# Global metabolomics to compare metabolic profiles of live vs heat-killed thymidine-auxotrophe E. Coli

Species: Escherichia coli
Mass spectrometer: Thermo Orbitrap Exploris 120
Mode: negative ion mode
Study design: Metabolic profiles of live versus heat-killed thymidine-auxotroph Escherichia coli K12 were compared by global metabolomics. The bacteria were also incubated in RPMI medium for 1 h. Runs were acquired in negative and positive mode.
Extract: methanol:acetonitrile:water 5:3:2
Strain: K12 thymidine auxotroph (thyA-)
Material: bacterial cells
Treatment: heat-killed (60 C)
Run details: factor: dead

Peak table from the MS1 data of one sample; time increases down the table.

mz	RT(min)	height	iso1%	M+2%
159.894	4.89	3.7e5	-	-
147.959	4.89	8.6e4	-	-
136.892	4.89	3.4e5	-	-
103.040	4.90	1.7e5	-	-
188.972	4.90	6.8e4	-	-
162.893	4.90	6.0e5	-	-
89.024	4.90	1.6e5	-	-
98.025	4.90	8.2e4	-	-
117.929	4.91	2.5e5	-	-
160.893	4.91	3.9e5	-	-
112.015	4.91	9.0e4	-	-
159.894	4.93	3.8e5	-	-
238.870	4.93	2.9e5	-	-
89.024	4.93	1.6e5	-	-
141.017	4.94	5.5e5	-	-
161.894	4.94	2.3e5	-	-
121.030	4.94	8.2e4	-	-
101.024	4.94	1.3e5	-	-
98.025	4.95	8.0e4	-	-
109.041	4.95	5.5e4	-	-
127.001	4.96	3.2e5	-	-
112.986	4.97	1.9e5	-	-
103.040	4.98	1.8e5	-	-
98.025	4.98	8.2e4	-	-
136.892	4.99	3.0e5	-	-
158.893	4.99	2.1e5	-	-
